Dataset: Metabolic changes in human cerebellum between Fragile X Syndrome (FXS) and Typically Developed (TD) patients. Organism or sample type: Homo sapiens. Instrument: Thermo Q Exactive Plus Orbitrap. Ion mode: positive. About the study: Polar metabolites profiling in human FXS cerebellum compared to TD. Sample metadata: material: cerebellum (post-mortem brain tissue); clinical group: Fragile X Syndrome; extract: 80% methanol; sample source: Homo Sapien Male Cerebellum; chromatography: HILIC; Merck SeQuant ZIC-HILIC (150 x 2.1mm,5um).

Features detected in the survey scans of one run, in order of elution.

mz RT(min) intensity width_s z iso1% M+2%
210.072 8.20 4.1e4 15 - - -
91.095 8.20 3.5e4 60 - - -
107.049 8.20 2.7e4 80 - - -
200.033 8.22 9.0e4 16 - - -
190.986 8.22 8.7e4 12 - - -
349.065 8.22 6.4e4 10 - - -
249.144 8.22 5.7e4 6 - - -
158.165 8.22 5.3e4 55 - - -
142.134 8.22 4.2e4 17 - - -
158.117 8.22 3.1e4 9 - - -
112.040 8.22 3.1e4 10 - - -
316.055 8.24 7.7e4 15 - - -
212.084 8.24 7.1e4 10 - - -
187.030 8.24 6.2e4 6 - - -
112.018 8.24 5.4e4 47 - - -
167.022 8.24 4.8e4 10 - - -
112.076 8.24 4.8e4 20 - - -
143.154 8.24 4.7e4 86 - - -
126.103 8.24 4.0e4 140 - - -
133.134 8.24 3.7e4 124 - - -
89.073 8.24 3.5e4 51 - - -
94.066 8.24 3.4e4 61 - - -
134.118 8.24 3.1e4 120 - - -
244.984 8.24 3.0e4 12 - - -
126.091 8.24 2.9e4 20 - - -
239.106 8.24 2.9e4 19 - - -
159.006 8.24 2.7e4 9 - - -
264.992 8.24 2.7e4 10 - - -
349.992 8.27 8.8e4 12 - - -
445.164 8.27 6.4e4 16 - - -
154.087 8.27 5.2e4 22 - - -
120.066 8.27 4.9e4 57 - - -
284.011 8.27 4.8e4 10 - - -
189.122 8.27 4.1e4 29 - - -
98.060 8.27 3.6e4 10 - - -
461.138 8.27 3.5e4 9 - - -
230.248 8.27 3.4e4 32 - - -
73.085 8.27 2.9e4 19 - - -
223.966 8.27 2.8e4 13 - - -
216.123 8.27 2.7e4 15 - - -
